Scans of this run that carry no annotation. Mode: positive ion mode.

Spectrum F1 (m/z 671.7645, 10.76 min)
pic 653.3591 / 2, pic 627.2928 / 26, pic 626.2950 / 100, pic 599.3951 / 1, pic 598.3611 / 3, pic 500.1153 / 1, pic 499.1817 / 4, pic 459.7081 / 1, pic 459.0197 / 4, pic 441.0905 / 1, pic 416.7409 / 2, pic 413.1866 / 1, pic 399.0881 / 2, pic 228.0464 / 6, pic 214.0083 / 2, pic 211.0439 / 2, pic 210.0207 / 16, pic 196.0849 / 5

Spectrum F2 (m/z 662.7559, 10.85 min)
pic 563.2135 / 19, pic 550.2421 / 24, pic 549.2072 / 92, pic 536.2385 / 3, pic 535.2114 / 16, pic 477.1534 / 3, pic 476.9868 / 3, pic 464.1913 / 3, pic 463.0555 / 5, pic 450.1421 / 9, pic 449.0817 / 43, pic 435.0430 / 5, pic 354.0255 / 8, pic 351.0740 / 5, pic 350.0360 / 13, pic 338.0616 / 3, pic 337.0665 / 17, pic 336.0231 / 100, pic 322.0008 / 16, pic 236.0186 / 7, pic 232.0581 / 2, pic 218.0146 / 14

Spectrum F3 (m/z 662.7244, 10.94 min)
pic 562.2063 / 3, pic 551.1965 / 4, pic 550.2086 / 21, pic 549.2102 / 90, pic 535.2579 / 5, pic 477.1140 / 2, pic 467.0516 / 3, pic 450.1090 / 8, pic 449.1135 / 27, pic 435.0675 / 3, pic 417.1623 / 1, pic 355.0270 / 3, pic 354.0605 / 9, pic 350.0130 / 5, pic 337.9896 / 1, pic 337.0004 / 18, pic 336.0225 / 100, pic 322.0647 / 4, pic 235.9665 / 4, pic 218.8239 / 1, pic 218.0219 / 14, pic 196.0170 / 1

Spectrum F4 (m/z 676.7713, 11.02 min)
pic 656.3123 / 5, pic 577.3030 / 4, pic 564.2560 / 22, pic 563.2639 / 96, pic 550.2371 / 11, pic 549.2271 / 59, pic 477.1564 / 8, pic 464.1084 / 6, pic 463.1194 / 31, pic 450.1018 / 4, pic 449.0915 / 21, pic 368.0447 / 6, pic 354.0530 / 8, pic 351.0886 / 12, pic 350.0416 / 57, pic 338.0806 / 4, pic 337.0302 / 18, pic 336.0462 / 100, pic 322.0302 / 4, pic 236.0311 / 5, pic 232.0605 / 11, pic 218.0399 / 14

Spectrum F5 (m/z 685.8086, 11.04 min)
pic 668.3739 / 4, pic 667.5998 / 3, pic 666.7347 / 6, pic 655.2823 / 3, pic 654.3094 / 13, pic 653.9868 / 3, pic 641.3154 / 19, pic 640.3443 / 100, pic 639.6373 / 2, pic 612.2358 / 2, pic 603.3040 / 2, pic 514.1314 / 2, pic 513.1661 / 3, pic 473.1393 / 2, pic 472.6785 / 2, pic 430.8765 / 2, pic 427.1576 / 3, pic 228.0635 / 4, pic 213.9894 / 5, pic 211.0024 / 4, pic 210.0585 / 10, pic 196.0364 / 8

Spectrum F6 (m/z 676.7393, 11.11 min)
pic 657.4052 / 4, pic 565.1893 / 4, pic 564.2367 / 17, pic 563.2169 / 79, pic 550.1897 / 13, pic 549.2056 / 49, pic 481.0995 / 4, pic 464.1483 / 5, pic 463.1084 / 26, pic 450.1434 / 3, pic 449.0572 / 15, pic 368.0052 / 6, pic 354.0055 / 9, pic 352.0175 / 4, pic 351.0369 / 9, pic 350.0121 / 45, pic 337.0458 / 17, pic 336.0016 / 100, pic 236.0278 / 4, pic 232.0200 / 7, pic 219.0009 / 3, pic 218.0192 / 14

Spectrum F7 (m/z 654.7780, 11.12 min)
pic 627.3736 / 8, pic 626.4371 / 15, pic 626.1740 / 12, pic 542.2987 / 13, pic 541.2133 / 47, pic 528.2200 / 14, pic 527.2141 / 27, pic 526.3549 / 3, pic 442.0766 / 7, pic 441.1099 / 27, pic 427.0201 / 19, pic 413.1098 / 3, pic 314.0654 / 8, pic 228.9304 / 3, pic 228.0538 / 28, pic 215.0619 / 5, pic 214.0198 / 53, pic 211.0281 / 9, pic 210.0345 / 100, pic 197.0155 / 5, pic 196.0391 / 88, pic 186.0757 / 4

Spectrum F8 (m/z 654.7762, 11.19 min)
pic 627.4842 / 4, pic 626.3321 / 19, pic 625.9985 / 3, pic 542.2965 / 7, pic 541.2014 / 44, pic 528.1279 / 8, pic 527.1968 / 42, pic 442.0640 / 3, pic 441.0398 / 34, pic 427.0840 / 16, pic 413.9748 / 3, pic 313.9916 / 6, pic 229.0429 / 4, pic 228.0461 / 21, pic 215.0208 / 3, pic 214.0204 / 45, pic 211.0831 / 9, pic 210.0670 / 100, pic 200.0966 / 7, pic 197.0246 / 8, pic 196.0316 / 85, pic 185.9578 / 7

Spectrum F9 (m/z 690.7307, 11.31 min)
pic 671.3276 / 4, pic 670.3392 / 3, pic 579.2902 / 2, pic 578.2585 / 12, pic 577.2772 / 39, pic 565.2816 / 3, pic 564.2448 / 22, pic 563.2213 / 90, pic 481.1458 / 2, pic 477.1231 / 11, pic 464.1189 / 3, pic 463.1161 / 23, pic 368.0215 / 12, pic 353.9888 / 3, pic 351.0685 / 20, pic 350.0496 / 100, pic 336.9870 / 8, pic 336.0218 / 43, pic 250.0603 / 6, pic 233.1216 / 2, pic 232.0256 / 19, pic 218.0177 / 7

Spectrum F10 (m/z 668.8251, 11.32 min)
pic 640.3766 / 11, pic 640.0714 / 3, pic 555.2680 / 12, pic 542.2573 / 7, pic 541.2177 / 26, pic 540.2969 / 3, pic 456.1222 / 3, pic 455.0799 / 8, pic 442.1393 / 3, pic 441.1156 / 17, pic 413.0331 / 3, pic 328.0093 / 4, pic 313.9766 / 2, pic 229.0834 / 5, pic 228.0292 / 28, pic 215.0233 / 2, pic 213.9637 / 12, pic 211.0333 / 9, pic 210.0367 / 100, pic 199.9883 / 5, pic 197.0977 / 2, pic 196.0830 / 16

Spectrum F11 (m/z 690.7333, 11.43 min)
pic 671.4634 / 2, pic 578.3491 / 5, pic 578.1340 / 5, pic 577.2604 / 41, pic 565.2681 / 3, pic 564.2286 / 19, pic 563.2635 / 99, pic 495.2989 / 2, pic 477.1154 / 11, pic 464.1386 / 6, pic 463.1230 / 28, pic 368.0295 / 9, pic 353.9803 / 6, pic 352.0695 / 4, pic 351.0134 / 23, pic 350.0237 / 100, pic 337.0106 / 14, pic 336.0238 / 54, pic 250.1094 / 3, pic 232.0118 / 13, pic 218.0237 / 4, pic 210.1147 / 3

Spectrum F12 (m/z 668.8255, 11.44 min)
pic 650.4086 / 2, pic 641.3954 / 5, pic 640.3433 / 14, pic 640.0166 / 2, pic 556.2332 / 2, pic 555.2125 / 11, pic 542.1720 / 6, pic 541.1877 / 30, pic 513.1488 / 4, pic 456.1705 / 4, pic 454.9693 / 4, pic 441.1102 / 10, pic 313.8947 / 3, pic 229.0536 / 4, pic 228.0312 / 34, pic 214.0613 / 17, pic 211.0413 / 11, pic 210.0504 / 100, pic 199.9482 / 2, pic 197.1360 / 3, pic 196.0643 / 22, pic 186.0629 / 3

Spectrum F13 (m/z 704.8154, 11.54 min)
pic 685.3406 / 2, pic 579.2148 / 4, pic 578.2788 / 22, pic 577.2500 / 93, pic 478.1450 / 7, pic 477.1352 / 33, pic 368.0415 / 9, pic 352.0426 / 4, pic 351.0284 / 19, pic 350.0313 / 100, pic 249.9579 / 5, pic 233.0691 / 3, pic 232.0286 / 19, pic 210.0329 / 2

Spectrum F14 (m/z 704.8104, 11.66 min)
pic 684.3676 / 5, pic 590.2067 / 1, pic 579.2571 / 3, pic 578.2621 / 21, pic 577.2768 / 81, pic 495.1641 / 3, pic 478.1042 / 4, pic 477.1573 / 24, pic 369.0920 / 1, pic 368.0714 / 11, pic 351.9995 / 3, pic 351.0628 / 20, pic 350.0313 / 100, pic 250.0254 / 4, pic 233.0433 / 3, pic 232.0560 / 19, pic 210.1110 / 3

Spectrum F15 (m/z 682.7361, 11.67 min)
pic 655.3794 / 2, pic 654.3633 / 6, pic 556.1910 / 8, pic 555.2478 / 38, pic 554.3447 / 2, pic 527.1500 / 2, pic 472.9669 / 2, pic 456.1365 / 4, pic 455.1115 / 24, pic 454.8058 / 2, pic 429.1423 / 1, pic 428.0374 / 3, pic 328.0023 / 5, pic 327.0621 / 1, pic 296.0790 / 1, pic 229.0653 / 4, pic 228.0410 / 43, pic 211.0593 / 9, pic 210.0773 / 100, pic 200.0353 / 5

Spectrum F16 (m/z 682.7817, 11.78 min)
pic 680.3537 / 1, pic 655.4241 / 3, pic 654.4167 / 11, pic 556.3258 / 9, pic 555.2411 / 41, pic 473.0529 / 2, pic 456.0231 / 2, pic 455.0927 / 12, pic 428.0107 / 1, pic 373.0773 / 1, pic 329.0222 / 1, pic 328.1829 / 3, pic 327.9938 / 4, pic 229.0529 / 4, pic 228.0182 / 39, pic 211.0108 / 8, pic 210.0215 / 100, pic 200.0492 / 6, pic 194.9280 / 1

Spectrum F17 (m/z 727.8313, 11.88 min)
pic 708.4969 / 3, pic 707.4691 / 2, pic 706.8248 / 2, pic 705.6845 / 2, pic 695.3250 / 2, pic 683.3290 / 24, pic 682.3916 / 100, pic 654.3624 / 3, pic 556.2189 / 2, pic 555.2594 / 8, pic 473.0847 / 2, pic 456.1405 / 2, pic 455.1479 / 3, pic 454.8676 / 1, pic 454.0617 / 2, pic 453.1440 / 7, pic 436.1456 / 4, pic 435.1378 / 14, pic 417.1081 / 1, pic 228.0920 / 7, pic 211.0123 / 3, pic 210.0602 / 27

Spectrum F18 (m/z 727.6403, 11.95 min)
pic 707.5858 / 3, pic 689.3509 / 1, pic 683.3528 / 28, pic 682.4060 / 100, pic 654.4092 / 2, pic 556.2705 / 2, pic 555.3119 / 9, pic 473.1278 / 2, pic 455.1421 / 7, pic 454.1736 / 3, pic 453.1633 / 9, pic 437.1367 / 1, pic 436.1296 / 5, pic 435.1194 / 11, pic 417.1898 / 1, pic 277.1518 / 1, pic 228.0339 / 9, pic 211.0318 / 2, pic 210.0609 / 27, pic 200.0736 / 1

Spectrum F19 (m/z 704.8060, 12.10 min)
pic 684.4094 / 2, pic 579.2113 / 3, pic 578.2560 / 22, pic 577.2520 / 93, pic 495.2048 / 3, pic 479.1183 / 2, pic 478.1150 / 5, pic 477.1353 / 24, pic 369.0797 / 2, pic 368.0559 / 12, pic 364.0465 / 1, pic 352.0624 / 2, pic 351.0703 / 17, pic 350.0513 / 100, pic 268.0062 / 2, pic 251.0950 / 1, pic 250.0319 / 3, pic 233.0384 / 5, pic 232.0531 / 20, pic 210.0701 / 1

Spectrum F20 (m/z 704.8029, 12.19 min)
pic 660.4896 / 1, pic 590.2743 / 2, pic 579.2911 / 3, pic 578.3031 / 20, pic 577.2563 / 80, pic 493.2100 / 1, pic 478.1620 / 5, pic 477.1429 / 20, pic 369.0410 / 2, pic 368.0474 / 10, pic 352.0753 / 3, pic 351.0585 / 17, pic 350.0213 / 100, pic 250.0509 / 4, pic 233.9956 / 1, pic 233.0504 / 3, pic 232.0205 / 21, pic 210.0330 / 3

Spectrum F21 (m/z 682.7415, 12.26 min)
pic 655.3531 / 3, pic 654.2739 / 3, pic 556.2124 / 9, pic 555.2465 / 31, pic 472.9679 / 1, pic 456.1406 / 4, pic 455.1315 / 19, pic 428.1003 / 2, pic 329.0765 / 2, pic 328.1006 / 6, pic 246.0865 / 2, pic 229.0130 / 3, pic 228.0316 / 42, pic 211.0717 / 11, pic 210.0748 / 100, pic 200.1037 / 4

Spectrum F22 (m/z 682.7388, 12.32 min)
pic 655.3651 / 2, pic 655.1473 / 1, pic 654.3297 / 7, pic 654.0432 / 1, pic 556.2284 / 10, pic 555.2285 / 32, pic 527.3592 / 1, pic 472.3757 / 1, pic 456.1275 / 3, pic 455.0915 / 17, pic 428.0298 / 1, pic 427.1050 / 2, pic 407.2099 / 1, pic 346.0483 / 1, pic 327.9420 / 3, pic 228.9966 / 3, pic 228.0394 / 38, pic 211.0288 / 9, pic 210.0632 / 100, pic 200.0464 / 6

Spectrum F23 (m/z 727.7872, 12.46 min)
pic 708.2120 / 1, pic 707.3865 / 2, pic 706.9696 / 2, pic 706.4879 / 2, pic 683.3396 / 25, pic 682.3950 / 100, pic 681.7540 / 2, pic 654.2708 / 3, pic 556.2490 / 2, pic 555.2620 / 7, pic 473.1192 / 2, pic 456.2380 / 1, pic 455.1443 / 7, pic 453.1267 / 3, pic 436.2097 / 2, pic 435.1696 / 6, pic 229.0597 / 1, pic 228.0346 / 11, pic 211.0522 / 3, pic 210.0695 / 23

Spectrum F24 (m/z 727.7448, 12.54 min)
pic 707.2079 / 2, pic 695.3856 / 1, pic 683.3406 / 24, pic 682.4110 / 100, pic 654.3485 / 3, pic 556.2070 / 2, pic 555.2702 / 7, pic 473.1438 / 3, pic 456.1136 / 1, pic 455.0987 / 6, pic 453.1085 / 4, pic 436.0478 / 1, pic 435.2013 / 8, pic 229.0452 / 2, pic 228.0668 / 10, pic 211.0679 / 3, pic 210.0266 / 23

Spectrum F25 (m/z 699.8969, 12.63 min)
pic 683.3236 / 30, pic 682.3923 / 100, pic 654.3926 / 1, pic 210.0690 / 4

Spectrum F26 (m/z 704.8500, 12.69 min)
pic 660.3354 / 1, pic 591.3104 / 1, pic 579.2626 / 4, pic 578.2485 / 22, pic 577.2633 / 79, pic 495.1765 / 2, pic 478.0885 / 6, pic 477.1107 / 21, pic 368.0293 / 11, pic 352.1372 / 2, pic 351.0494 / 14, pic 350.0199 / 100, pic 268.0605 / 1, pic 251.0660 / 1, pic 250.0948 / 2, pic 233.0638 / 2, pic 232.0322 / 18, pic 210.1753 / 3

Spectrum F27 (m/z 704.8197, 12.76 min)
pic 684.4332 / 1, pic 579.2100 / 3, pic 578.2597 / 20, pic 577.2742 / 84, pic 495.1835 / 3, pic 478.1348 / 6, pic 477.1657 / 24, pic 369.0603 / 2, pic 368.0811 / 12, pic 352.0570 / 2, pic 351.0417 / 19, pic 350.0486 / 100, pic 250.0534 / 4, pic 233.0860 / 3, pic 232.0466 / 19, pic 210.0015 / 3

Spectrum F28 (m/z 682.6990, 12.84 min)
pic 676.4538 / 3, pic 665.4717 / 3, pic 664.2012 / 2, pic 663.2551 / 2, pic 655.3286 / 6, pic 654.5068 / 8, pic 623.1096 / 2, pic 595.3378 / 3, pic 556.2429 / 14, pic 555.2621 / 35, pic 473.9915 / 2, pic 473.0274 / 2, pic 456.0531 / 4, pic 455.1204 / 17, pic 427.9857 / 2, pic 419.0458 / 2, pic 328.0332 / 8, pic 229.0371 / 5, pic 228.0610 / 34, pic 211.0440 / 9, pic 210.0545 / 100, pic 200.0865 / 7

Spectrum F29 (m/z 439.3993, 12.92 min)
pic 422.1809 / 13, pic 421.1651 / 55, pic 404.1291 / 13, pic 403.1324 / 26, pic 377.1413 / 3, pic 355.0905 / 8, pic 341.9875 / 5, pic 341.1313 / 32, pic 339.2001 / 4, pic 328.0851 / 10, pic 327.0883 / 25, pic 323.0965 / 3, pic 314.0783 / 25, pic 313.0670 / 100, pic 312.1054 / 6, pic 311.1197 / 19, pic 310.1082 / 5, pic 309.0728 / 16, pic 296.1450 / 3, pic 295.0770 / 14, pic 269.1810 / 7, pic 267.0740 / 6

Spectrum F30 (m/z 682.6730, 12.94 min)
pic 678.3677 / 4, pic 677.3643 / 3, pic 665.6717 / 3, pic 664.6241 / 2, pic 664.1433 / 2, pic 663.2285 / 5, pic 662.0790 / 2, pic 661.0276 / 2, pic 654.2599 / 6, pic 613.1276 / 2, pic 601.0732 / 2, pic 556.2678 / 12, pic 555.2133 / 29, pic 456.1152 / 5, pic 455.0790 / 14, pic 373.0887 / 2, pic 328.0980 / 4, pic 229.0257 / 4, pic 228.0745 / 44, pic 211.0473 / 6, pic 210.0368 / 100, pic 200.0298 / 3

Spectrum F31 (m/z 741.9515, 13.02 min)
pic 697.3537 / 27, pic 696.4282 / 100, pic 695.3914 / 2, pic 669.4322 / 1, pic 668.4346 / 3, pic 570.2858 / 3, pic 569.2886 / 10, pic 562.8343 / 1, pic 557.8242 / 1, pic 486.7971 / 1, pic 469.1514 / 3, pic 455.0941 / 2, pic 401.1150 / 2, pic 382.2059 / 5, pic 381.1793 / 35, pic 242.0940 / 4, pic 228.0582 / 5, pic 225.1345 / 2, pic 224.0609 / 13, pic 214.0463 / 1, pic 211.0936 / 2, pic 210.0861 / 14

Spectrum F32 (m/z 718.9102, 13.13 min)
pic 698.4283 / 3, pic 593.2371 / 3, pic 592.2549 / 21, pic 591.2910 / 100, pic 492.1696 / 3, pic 491.1996 / 21, pic 478.1519 / 2, pic 477.1434 / 7, pic 382.0987 / 7, pic 369.0134 / 2, pic 368.0388 / 4, pic 366.0135 / 3, pic 365.0509 / 14, pic 364.0706 / 83, pic 352.0522 / 2, pic 351.0731 / 7, pic 350.0547 / 36, pic 264.0923 / 2, pic 249.9662 / 2, pic 246.0531 / 10, pic 232.0155 / 8, pic 224.1260 / 2

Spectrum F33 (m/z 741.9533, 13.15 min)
pic 697.3192 / 30, pic 696.4073 / 100, pic 695.7355 / 1, pic 668.3299 / 1, pic 570.3691 / 3, pic 569.2935 / 8, pic 487.1631 / 2, pic 470.2119 / 1, pic 469.2225 / 4, pic 381.1471 / 2, pic 243.0315 / 2, pic 242.0399 / 4, pic 228.0722 / 7, pic 225.0728 / 1, pic 224.0815 / 12, pic 211.1403 / 1, pic 210.0936 / 11

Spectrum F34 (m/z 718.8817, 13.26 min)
pic 674.4118 / 2, pic 599.3990 / 2, pic 593.3224 / 4, pic 592.2617 / 20, pic 591.2912 / 100, pic 578.4916 / 2, pic 577.4484 / 4, pic 492.2256 / 5, pic 491.1710 / 16, pic 478.1084 / 2, pic 477.1913 / 9, pic 382.0357 / 6, pic 368.0588 / 5, pic 366.1078 / 2, pic 365.0481 / 18, pic 364.0520 / 84, pic 351.0318 / 8, pic 350.0624 / 31, pic 264.0654 / 2, pic 250.0250 / 5, pic 245.9899 / 9, pic 232.0376 / 13

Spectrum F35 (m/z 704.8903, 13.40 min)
pic 685.5709 / 2, pic 684.3981 / 1, pic 590.3105 / 1, pic 579.2198 / 5, pic 578.2560 / 24, pic 577.2631 / 86, pic 564.4208 / 2, pic 563.5070 / 6, pic 531.2775 / 2, pic 496.1120 / 2, pic 495.2210 / 1, pic 478.1298 / 7, pic 477.1547 / 22, pic 368.9845 / 2, pic 368.0261 / 11, pic 352.0452 / 4, pic 351.0356 / 18, pic 350.0455 / 100, pic 250.0248 / 4, pic 233.0436 / 2, pic 231.9957 / 15, pic 210.0878 / 2

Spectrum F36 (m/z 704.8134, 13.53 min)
pic 685.5153 / 1, pic 590.2820 / 3, pic 579.2526 / 5, pic 578.2565 / 17, pic 577.2645 / 89, pic 563.4522 / 3, pic 532.2495 / 2, pic 531.2458 / 2, pic 495.1282 / 3, pic 478.1274 / 5, pic 477.1328 / 20, pic 369.0138 / 2, pic 368.0475 / 10, pic 367.0446 / 2, pic 352.0430 / 3, pic 351.0372 / 23, pic 350.0262 / 100, pic 313.1319 / 2, pic 268.0317 / 2, pic 250.0004 / 4, pic 233.0194 / 4, pic 232.0345 / 18

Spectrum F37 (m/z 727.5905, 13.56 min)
pic 707.6301 / 1, pic 706.7030 / 1, pic 695.2947 / 1, pic 683.3799 / 26, pic 682.3928 / 100, pic 681.2928 / 1, pic 654.2944 / 2, pic 556.3131 / 2, pic 555.3414 / 5, pic 473.0566 / 3, pic 456.1261 / 2, pic 455.1375 / 4, pic 454.1018 / 2, pic 453.1299 / 3, pic 447.1382 / 1, pic 436.1217 / 2, pic 435.1933 / 5, pic 393.1063 / 1, pic 277.0707 / 2, pic 228.0600 / 6, pic 211.0395 / 2, pic 210.0611 / 22

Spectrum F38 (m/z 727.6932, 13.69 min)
pic 710.3917 / 2, pic 710.1281 / 1, pic 683.3447 / 29, pic 682.3710 / 100, pic 655.4775 / 1, pic 654.2808 / 3, pic 645.3174 / 1, pic 641.2050 / 1, pic 577.7435 / 2, pic 556.2622 / 4, pic 555.2346 / 6, pic 473.0951 / 4, pic 456.1613 / 1, pic 455.1725 / 4, pic 453.1428 / 4, pic 436.1264 / 1, pic 435.1235 / 4, pic 434.1276 / 1, pic 228.0561 / 8, pic 211.0613 / 2, pic 210.0593 / 23

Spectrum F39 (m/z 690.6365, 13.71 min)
pic 670.6032 / 4, pic 609.2855 / 11, pic 607.3743 / 14, pic 579.2772 / 8, pic 578.2769 / 7, pic 577.2885 / 45, pic 564.2109 / 25, pic 563.2223 / 74, pic 531.2281 / 4, pic 517.2470 / 5, pic 491.1764 / 6, pic 477.1096 / 7, pic 463.1115 / 20, pic 434.9896 / 7, pic 351.0088 / 22, pic 350.0288 / 100, pic 336.9623 / 5, pic 336.0281 / 50, pic 335.1829 / 5, pic 250.0732 / 6, pic 232.0379 / 16, pic 217.9047 / 5

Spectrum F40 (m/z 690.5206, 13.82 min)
pic 609.3083 / 11, pic 607.3183 / 11, pic 578.2166 / 8, pic 577.2449 / 49, pic 564.2224 / 16, pic 563.2487 / 92, pic 509.1615 / 8, pic 508.1982 / 13, pic 507.1917 / 64, pic 491.0797 / 7, pic 477.1395 / 17, pic 464.1674 / 8, pic 463.0496 / 25, pic 368.0069 / 10, pic 354.0167 / 11, pic 350.9644 / 22, pic 350.0144 / 100, pic 337.0432 / 7, pic 335.9817 / 41, pic 250.0056 / 9, pic 232.0146 / 36, pic 217.9987 / 12

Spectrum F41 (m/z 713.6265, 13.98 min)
pic 711.6790 / 12, pic 697.5331 / 3, pic 695.2630 / 6, pic 669.4091 / 27, pic 668.3308 / 100, pic 641.3677 / 4, pic 601.2055 / 3, pic 572.4816 / 3, pic 555.1784 / 4, pic 553.3032 / 3, pic 541.2141 / 6, pic 483.4570 / 2, pic 473.2301 / 3, pic 463.1318 / 5, pic 455.0902 / 3, pic 441.0948 / 4, pic 379.0612 / 5, pic 363.1469 / 3, pic 315.0651 / 3, pic 227.9948 / 8, pic 211.0705 / 5, pic 210.0032 / 20

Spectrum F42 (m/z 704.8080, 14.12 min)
pic 702.4559 / 2, pic 660.4437 / 2, pic 626.3685 / 7, pic 625.3404 / 12, pic 623.0248 / 2, pic 578.2444 / 22, pic 577.2860 / 93, pic 564.4628 / 2, pic 563.4241 / 7, pic 495.1418 / 4, pic 478.0942 / 5, pic 477.1586 / 24, pic 433.1144 / 2, pic 369.0738 / 2, pic 368.0110 / 8, pic 352.1436 / 2, pic 351.0589 / 18, pic 350.0582 / 100, pic 250.0150 / 4, pic 233.0058 / 4, pic 231.9945 / 12, pic 209.9250 / 2

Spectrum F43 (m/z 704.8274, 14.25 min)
pic 685.2990 / 1, pic 625.2410 / 2, pic 621.2629 / 1, pic 590.3745 / 2, pic 579.3047 / 2, pic 578.2933 / 22, pic 577.2739 / 81, pic 564.4761 / 1, pic 563.4186 / 8, pic 478.1540 / 3, pic 477.1562 / 23, pic 433.0393 / 3, pic 368.9769 / 2, pic 368.0342 / 7, pic 367.0027 / 1, pic 352.0807 / 4, pic 350.9954 / 14, pic 350.0328 / 100, pic 268.8522 / 1, pic 250.0745 / 3, pic 233.0528 / 2, pic 232.0321 / 14

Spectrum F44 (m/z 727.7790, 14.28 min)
pic 712.5356 / 1, pic 707.6992 / 1, pic 706.0844 / 2, pic 684.3970 / 1, pic 683.3627 / 24, pic 682.3912 / 100, pic 657.4121 / 1, pic 654.3514 / 2, pic 646.2856 / 1, pic 642.3976 / 1, pic 641.3073 / 1, pic 556.2013 / 2, pic 555.2418 / 8, pic 554.3106 / 1, pic 472.7408 / 2, pic 455.0823 / 3, pic 447.0387 / 2, pic 436.0853 / 1, pic 435.1326 / 2, pic 327.9846 / 2, pic 228.0455 / 12, pic 210.0334 / 21

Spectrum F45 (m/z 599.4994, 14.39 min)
pic 597.4705 / 20, pic 583.2732 / 18, pic 582.5149 / 15, pic 578.8978 / 12, pic 539.1476 / 14, pic 534.9594 / 13, pic 519.9270 / 12, pic 519.2305 / 73, pic 518.2804 / 21, pic 517.9979 / 100, pic 516.9607 / 15, pic 516.0327 / 18, pic 480.0844 / 12, pic 477.1631 / 24, pic 476.1616 / 57, pic 457.1718 / 15, pic 444.2098 / 18, pic 419.9724 / 12, pic 371.2105 / 19, pic 309.1171 / 16, pic 302.9280 / 13, pic 299.0844 / 17

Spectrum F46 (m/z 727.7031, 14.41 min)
pic 690.4606 / 2, pic 683.3652 / 33, pic 682.3817 / 100, pic 681.4949 / 3, pic 655.4474 / 3, pic 654.3613 / 4, pic 645.2048 / 2, pic 641.1670 / 3, pic 561.1478 / 2, pic 555.3207 / 14, pic 479.0877 / 3, pic 473.2018 / 3, pic 455.1384 / 3, pic 435.0319 / 3, pic 394.9283 / 2, pic 392.9705 / 3, pic 296.0219 / 2, pic 287.2101 / 2, pic 284.0220 / 2, pic 238.9594 / 2, pic 228.0330 / 10, pic 210.0567 / 31

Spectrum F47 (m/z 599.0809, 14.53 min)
pic 597.4292 / 24, pic 596.7401 / 17, pic 581.3427 / 39, pic 580.3552 / 100, pic 578.6158 / 14, pic 551.4280 / 22, pic 543.2101 / 13, pic 519.6858 / 20, pic 519.2725 / 35, pic 518.2384 / 27, pic 506.5845 / 22, pic 469.3345 / 17, pic 461.0222 / 26, pic 414.9590 / 15, pic 384.1161 / 15, pic 371.0632 / 28, pic 313.3655 / 29, pic 302.9589 / 17, pic 286.8342 / 22, pic 220.9283 / 14, pic 214.8968 / 20, pic 176.9879 / 28

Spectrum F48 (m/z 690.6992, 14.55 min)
pic 688.4576 / 16, pic 601.2701 / 6, pic 578.2077 / 19, pic 577.2472 / 53, pic 571.4165 / 7, pic 564.3372 / 13, pic 563.2133 / 82, pic 519.2124 / 7, pic 477.1384 / 17, pic 463.9841 / 9, pic 463.1048 / 40, pic 405.1132 / 8, pic 369.1159 / 6, pic 368.0169 / 14, pic 351.9461 / 6, pic 351.0083 / 27, pic 350.0072 / 100, pic 336.0311 / 64, pic 332.9130 / 8, pic 249.9903 / 6, pic 231.9966 / 15, pic 217.9721 / 9

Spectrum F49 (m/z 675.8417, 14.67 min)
pic 657.4040 / 36, pic 646.3030 / 15, pic 645.1963 / 12, pic 615.4587 / 17, pic 563.1986 / 30, pic 549.1908 / 22, pic 542.1886 / 40, pic 541.2507 / 77, pic 533.3007 / 13, pic 463.0530 / 35, pic 449.0109 / 12, pic 436.9297 / 13, pic 419.9805 / 21, pic 419.0114 / 60, pic 390.0228 / 22, pic 388.9862 / 100, pic 350.0352 / 69, pic 337.0666 / 22, pic 336.0781 / 13, pic 335.9622 / 66, pic 335.0954 / 49, pic 284.9561 / 12

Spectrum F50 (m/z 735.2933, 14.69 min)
pic 733.6085 / 4, pic 732.5836 / 6, pic 731.4775 / 6, pic 729.3810 / 7, pic 656.5207 / 3, pic 655.3341 / 13, pic 654.3701 / 62, pic 653.3399 / 100, pic 652.7474 / 15, pic 636.1708 / 3, pic 520.1520 / 18, pic 519.2393 / 11, pic 519.0875 / 39, pic 518.0898 / 6, pic 517.2943 / 5, pic 502.1833 / 24, pic 501.2035 / 71, pic 386.0303 / 4, pic 385.1193 / 16, pic 383.0558 / 3, pic 368.0907 / 5, pic 297.0222 / 3

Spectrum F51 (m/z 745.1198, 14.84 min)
pic 677.5240 / 1, pic 677.2654 / 2, pic 676.3358 / 16, pic 675.4003 / 36, pic 666.3665 / 1, pic 665.4084 / 15, pic 664.4360 / 58, pic 663.3967 / 100, pic 662.4914 / 3, pic 609.3928 / 3, pic 608.3541 / 4, pic 607.3510 / 24, pic 552.2386 / 1, pic 551.3038 / 1, pic 474.4593 / 1

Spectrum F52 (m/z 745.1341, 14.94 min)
pic 741.4576 / 1, pic 676.4177 / 1, pic 675.4556 / 4, pic 666.3516 / 1, pic 665.4507 / 10, pic 664.3807 / 40, pic 663.4059 / 100, pic 662.6847 / 2, pic 610.3660 / 1, pic 609.3887 / 5, pic 608.3059 / 6, pic 607.3468 / 19, pic 495.8974 / 1

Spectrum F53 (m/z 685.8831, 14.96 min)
pic 683.2949 / 55, pic 682.2097 / 10, pic 669.3990 / 40, pic 669.0830 / 12, pic 668.4608 / 100, pic 665.6320 / 13, pic 653.3291 / 9, pic 648.3658 / 16, pic 645.5847 / 12, pic 640.3306 / 15, pic 636.2716 / 8, pic 627.3344 / 10, pic 616.5527 / 9, pic 615.4316 / 15, pic 597.2173 / 14, pic 581.4910 / 9, pic 547.4907 / 9, pic 545.3658 / 11, pic 534.3348 / 10, pic 490.1471 / 9, pic 221.0222 / 10, pic 209.9312 / 28

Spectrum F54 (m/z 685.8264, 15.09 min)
pic 683.3784 / 24, pic 669.4207 / 20, pic 669.1223 / 8, pic 668.3816 / 100, pic 667.6079 / 14, pic 655.3967 / 8, pic 639.7161 / 8, pic 621.1780 / 7, pic 617.4023 / 8, pic 616.4036 / 21, pic 615.5617 / 43, pic 604.5847 / 7, pic 597.1916 / 8, pic 589.4594 / 8, pic 545.2978 / 8, pic 515.3607 / 10, pic 513.2185 / 8, pic 459.1782 / 7, pic 434.9904 / 7, pic 398.9042 / 9, pic 330.9928 / 8, pic 209.9920 / 13

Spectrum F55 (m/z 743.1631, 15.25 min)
pic 683.7437 / 1, pic 664.4033 / 42, pic 663.3600 / 100, pic 658.2859 / 1, pic 608.9341 / 3, pic 608.3115 / 19, pic 607.3427 / 25, pic 599.5223 / 2, pic 593.5531 / 1, pic 552.3711 / 2, pic 551.1953 / 3, pic 495.0842 / 1, pic 487.5302 / 1, pic 479.1451 / 1

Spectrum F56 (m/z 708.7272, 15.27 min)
pic 706.3416 / 2, pic 692.2962 / 1, pic 690.4286 / 1, pic 664.4056 / 35, pic 663.4417 / 100, pic 641.5320 / 22, pic 624.0682 / 1, pic 608.3481 / 18, pic 607.3009 / 39, pic 579.3030 / 5, pic 554.3660 / 1, pic 552.2378 / 3, pic 551.2035 / 4, pic 495.2328 / 1, pic 494.0312 / 1, pic 479.1470 / 2, pic 352.0703 / 2, pic 351.0563 / 1, pic 349.9351 / 1

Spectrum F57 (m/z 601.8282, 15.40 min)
pic 599.3810 / 2, pic 581.3873 / 1, pic 546.3739 / 4, pic 545.4271 / 7, pic 525.1782 / 1, pic 518.6783 / 1, pic 509.2404 / 1, pic 487.1448 / 1, pic 483.3181 / 2, pic 471.2305 / 2, pic 460.0920 / 3, pic 459.1716 / 13, pic 420.0545 / 1, pic 414.9433 / 1, pic 370.9323 / 2, pic 361.1782 / 2, pic 350.9297 / 1, pic 350.0966 / 10, pic 349.0207 / 100, pic 319.0843 / 1

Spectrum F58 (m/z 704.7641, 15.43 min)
pic 685.3989 / 4, pic 621.4469 / 3, pic 578.2466 / 22, pic 577.2592 / 84, pic 564.4637 / 4, pic 563.6056 / 2, pic 563.4025 / 4, pic 496.0532 / 2, pic 495.1454 / 2, pic 479.1588 / 3, pic 477.1282 / 24, pic 447.1020 / 2, pic 436.0233 / 2, pic 395.0998 / 2, pic 368.0202 / 11, pic 351.9303 / 3, pic 351.0077 / 15, pic 350.0164 / 100, pic 267.9798 / 2, pic 249.9867 / 7, pic 232.0437 / 15, pic 204.8966 / 2

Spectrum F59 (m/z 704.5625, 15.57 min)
pic 701.3546 / 5, pic 698.3934 / 5, pic 685.3785 / 15, pic 633.4221 / 6, pic 578.3071 / 13, pic 577.2169 / 61, pic 570.4109 / 4, pic 569.3536 / 26, pic 563.4794 / 4, pic 478.1859 / 5, pic 477.1422 / 23, pic 419.8834 / 4, pic 418.9478 / 20, pic 389.9770 / 7, pic 388.9903 / 29, pic 368.0999 / 9, pic 351.0543 / 20, pic 350.0267 / 100, pic 329.0164 / 3, pic 284.8985 / 6, pic 232.0159 / 17, pic 210.0081 / 3

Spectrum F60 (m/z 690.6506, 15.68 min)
pic 577.2397 / 53, pic 571.2938 / 15, pic 564.2491 / 31, pic 563.2161 / 92, pic 547.4489 / 8, pic 527.3380 / 9, pic 517.3395 / 8, pic 495.2533 / 9, pic 491.0649 / 9, pic 477.0836 / 12, pic 476.8906 / 12, pic 464.1706 / 10, pic 463.0780 / 46, pic 367.8145 / 8, pic 354.0081 / 9, pic 350.9510 / 16, pic 350.0305 / 100, pic 337.0039 / 9, pic 335.9874 / 47, pic 232.0904 / 8, pic 222.8347 / 7, pic 217.9297 / 7

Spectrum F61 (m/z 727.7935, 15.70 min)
pic 725.4971 / 12, pic 702.8707 / 7, pic 693.4283 / 6, pic 683.3707 / 33, pic 682.3663 / 100, pic 681.4466 / 16, pic 680.7999 / 5, pic 641.2269 / 4, pic 555.1223 / 4, pic 547.1183 / 10, pic 545.2595 / 8, pic 530.2404 / 4, pic 529.2934 / 27, pic 483.1472 / 3, pic 472.9524 / 6, pic 472.1790 / 5, pic 456.0629 / 5, pic 454.9784 / 5, pic 413.2761 / 11, pic 389.0217 / 4, pic 228.0429 / 14, pic 210.0492 / 34

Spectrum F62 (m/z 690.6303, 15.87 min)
pic 609.3157 / 7, pic 608.2783 / 8, pic 607.3094 / 7, pic 578.1151 / 9, pic 577.2114 / 73, pic 564.1836 / 17, pic 563.2222 / 70, pic 547.3662 / 16, pic 518.3432 / 12, pic 517.2914 / 18, pic 477.1156 / 7, pic 464.2107 / 11, pic 463.0545 / 8, pic 462.0540 / 7, pic 432.9908 / 9, pic 405.0627 / 12, pic 350.9974 / 21, pic 350.0159 / 100, pic 336.9984 / 9, pic 335.9725 / 47, pic 249.9653 / 10, pic 231.9887 / 14

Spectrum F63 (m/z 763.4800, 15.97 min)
pic 684.2535 / 3, pic 683.4980 / 12, pic 682.4144 / 40, pic 681.3989 / 100, pic 680.0182 / 1, pic 664.4096 / 2, pic 663.3862 / 3, pic 562.1285 / 2, pic 561.2595 / 2, pic 560.6646 / 1, pic 543.0608 / 1, pic 413.2409 / 1

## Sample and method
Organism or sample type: Fungi
MS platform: amaZon X
Study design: Crude extracts of many fungal strains isolated from plant root endosphere were profiled by UPLC-ESI-MS/MS for chemotaxonomy. Each run is a different strain in pure culture.
Preparation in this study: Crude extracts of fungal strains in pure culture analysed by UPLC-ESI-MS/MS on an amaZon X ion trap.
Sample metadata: setting: root endosphere isolate; method: UPLC-ESI-MS/MS, amaZon X; material: crude extract of pure fungal culture
Data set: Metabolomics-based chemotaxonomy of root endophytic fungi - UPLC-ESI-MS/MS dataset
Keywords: Endophytes, Fungi
Repository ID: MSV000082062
